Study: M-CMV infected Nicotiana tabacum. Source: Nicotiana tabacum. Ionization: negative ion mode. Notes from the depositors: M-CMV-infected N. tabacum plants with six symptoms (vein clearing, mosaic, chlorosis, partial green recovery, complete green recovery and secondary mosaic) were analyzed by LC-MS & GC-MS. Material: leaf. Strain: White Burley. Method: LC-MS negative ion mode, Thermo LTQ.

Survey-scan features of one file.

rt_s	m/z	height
362	943.0	2.1e3
362	706.1	2.0e3
362	551.6	2.0e3
362	271.3	2.0e3
362	141.0	1.5e3
362	712.8	1.5e3
362	534.8	1.3e3
363	805.5	6.4e3
363	90.0	5.2e3
363	763.8	3.7e3
363	691.7	3.3e3
363	755.8	2.7e3
363	690.3	2.6e3
363	579.8	1.9e3
363	361.5	1.7e3
363	944.6	1.6e3
363	451.7	1.3e3
363	515.7	9.9e2
363	681.6	4.5e3
363	383.5	4.5e3
363	702.7	3.6e3
363	839.6	2.8e3
363	424.6	2.7e3
363	357.9	2.5e3
363	796.8	2.2e3
363	828.1	1.9e3
363	738.9	1.6e3
363	118.0	1.6e3
363	501.6	2.8e3
363	780.6	2.1e3
363	604.7	1.9e3
363	766.6	1.9e3
363	139.1	1.8e3
363	723.9	1.6e3
363	191.2	1.4e3
364	372.5	6.5e3
364	120.0	3.6e3
364	375.1	3.3e3
364	298.5	2.7e3
364	626.6	2.6e3
364	605.8	1.4e3
364	392.0	1.3e3
364	200.2	1.3e3
364	884.3	5.5e3
364	374.5	5.4e3
364	666.8	4.9e3
364	700.7	3.5e3
364	810.7	3.2e3
364	855.3	2.6e3
364	713.8	2.1e3
364	265.3	1.7e3
364	523.6	1.5e3
365	119.0	6.5e3
365	138.0	4.5e3
365	693.8	4.4e3
365	694.9	4.2e3
365	623.6	3.9e3
365	250.4	2.4e3
365	903.7	2.2e3
365	305.4	1.9e3
365	788.5	6.4e3
365	666.2	5.4e3
365	750.0	4.9e3
365	381.5	4.1e3
365	793.5	4.0e3
365	769.8	3.0e3
365	550.6	2.4e3
365	628.8	1.4e3
365	364.6	1.1e3
366	901.0	2.5e3
366	343.7	2.4e3
366	703.7	2.2e3
366	643.6	1.8e3
366	369.3	1.4e3
366	220.4	8.4e2
366	838.3	2.1e3
366	755.0	2.0e3
366	828.3	2.0e3
366	201.3	1.4e3
367	590.7	6.4e3
367	768.7	5.5e3
367	665.3	5.4e3
367	802.5	5.2e3
367	681.9	3.3e3
367	595.7	3.1e3
367	100.0	2.9e3
367	243.3	2.4e3
367	349.6	2.0e3
367	493.6	1.9e3
367	94.2	1.9e3
367	169.1	1.6e3
367	576.7	1.5e3
367	350.7	5.5e3
367	652.9	4.4e3
367	395.7	4.2e3
367	724.7	3.9e3
367	690.5	3.5e3
367	673.7	3.0e3
367	387.3	2.7e3
367	767.9	2.3e3
367	189.1	2.2e3
367	130.1	1.7e3
367	783.8	1.4e3
367	916.9	1.1e3
367	743.7	6.6e3
367	671.6	4.2e3
367	608.9	3.9e3
367	433.6	2.4e3
367	464.2	1.7e3
367	658.3	1.6e3
367	462.7	1.4e3
367	390.4	1.0e3
367	580.7	9.4e2
368	137.0	6.8e3
368	663.8	6.3e3
368	816.5	5.5e3
368	632.2	4.7e3
368	160.4	4.3e3
368	375.4	3.9e3
368	740.7	3.9e3
368	624.8	3.2e3
368	588.7	2.7e3
368	733.7	2.6e3
368	326.8	2.6e3
368	823.5	2.5e3
368	903.0	2.5e3
368	168.2	2.4e3
368	84.9	1.9e3
368	223.2	1.9e3
368	488.7	1.6e3
368	249.2	1.4e3
368	391.3	1.3e3
368	423.5	6.3e3
368	654.8	5.9e3
368	606.8	5.9e3
368	411.7	4.7e3
368	395.3	4.6e3
368	955.5	4.2e3
368	830.2	3.8e3
368	136.0	3.6e3
368	144.2	3.3e3
368	682.9	3.1e3
368	944.7	3.0e3
368	487.6	2.6e3
368	503.6	2.2e3
368	479.6	2.0e3
368	597.3	1.7e3
368	126.0	1.6e3
368	225.2	1.6e3
368	301.2	1.5e3
368	291.4	1.4e3
368	485.6	1.2e3
369	611.0	5.3e3
369	407.2	5.2e3
369	594.9	4.3e3
369	578.8	4.1e3
369	931.2	2.9e3
369	421.6	2.7e3
369	683.6	2.7e3
369	757.8	2.5e3
369	535.7	2.3e3
369	797.8	2.2e3
369	465.2	2.2e3
369	270.5	2.1e3
369	781.0	1.7e3
369	854.4	1.7e3
369	195.1	1.6e3
369	504.9	1.6e3
369	369.6	1.5e3
369	775.8	6.2e3
369	709.5	5.7e3
369	587.7	5.6e3
369	521.7	4.6e3
369	779.1	3.4e3
369	901.6	3.2e3
369	691.7	2.6e3
369	699.7	2.4e3
369	782.7	2.0e3
369	554.5	1.3e3
369	942.9	1.2e3
369	93.9	1.2e3
370	396.9	5.1e3
370	625.5	4.2e3
370	389.1	3.9e3
370	930.0	3.0e3
370	392.6	2.6e3
370	871.2	2.6e3
370	361.5	1.8e3
370	826.1	1.5e3
370	615.0	1.1e3
370	752.7	6.6e3
370	770.8	5.2e3
370	762.8	3.9e3
370	816.0	3.7e3
370	810.3	3.1e3
370	677.6	2.6e3
370	711.7	2.4e3
370	489.6	2.2e3
371	664.6	6.3e3
371	879.9	5.3e3
